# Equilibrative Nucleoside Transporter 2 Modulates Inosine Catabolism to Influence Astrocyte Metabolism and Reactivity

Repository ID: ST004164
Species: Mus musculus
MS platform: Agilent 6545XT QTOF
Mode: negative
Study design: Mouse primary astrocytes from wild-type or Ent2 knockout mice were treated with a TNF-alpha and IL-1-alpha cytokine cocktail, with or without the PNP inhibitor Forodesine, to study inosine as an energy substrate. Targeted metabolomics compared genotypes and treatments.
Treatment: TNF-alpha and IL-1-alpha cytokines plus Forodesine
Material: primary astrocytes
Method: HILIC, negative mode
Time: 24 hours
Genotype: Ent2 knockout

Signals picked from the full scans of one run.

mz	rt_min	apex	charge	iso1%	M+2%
98.9	0.13	2.1e4	-	-	-
100.9	0.13	5.5e3	-	-	-
83.0	0.13	1.1e3	-	-	-
73.0	0.27	4.0e2	-	-	-
73.0	0.38	3.9e2	-	-	-
117.0	0.46	3.8e2	-	-	-
73.0	0.48	4.2e2	-	-	-
695.3	0.81	8.4e2	-	-	-
165.0	0.82	8.5e2	-	-	-
389.3	0.82	6.2e4	1	12	1
59.0	0.82	3.3e4	-	-	-
417.3	0.82	4.6e3	1	19	-
220.9	0.82	4.1e3	-	-	-
222.9	0.82	2.4e3	-	-	-
374.2	0.82	2.2e3	-	-	-
293.2	0.82	1.6e3	-	-	-
434.3	0.82	1.4e3	-	-	-
91.0	0.82	4.5e2	-	-	-
265.1	0.83	2.9e3	1	12	-
473.2	0.84	6.1e2	-	-	-
102.0	0.85	5.2e2	-	-	-
198.9	0.87	1.8e3	-	-	-
217.9	0.88	2.2e3	-	-	-
451.9	0.88	8.2e2	-	-	-
453.9	0.88	4.3e2	-	-	-
215.9	0.89	3.5e3	-	-	-
449.9	0.89	6.0e2	-	-	-
283.3	0.90	1.0e3	-	-	-
255.2	0.91	5.4e3	-	-	-
320.8	0.92	1.2e3	-	-	-
336.8	0.92	5.5e2	-	-	-
201.0	0.95	1.0e3	-	-	-
217.0	0.95	6.5e2	-	-	-
119.0	0.96	6.6e2	-	-	-
157.0	0.97	6.1e2	-	-	-
173.0	0.97	4.5e2	-	-	-
201.0	1.04	4.7e2	-	-	-
324.8	1.04	3.8e2	-	-	-
338.8	1.07	5.3e2	-	-	-
69.0	1.08	4.3e2	-	-	-
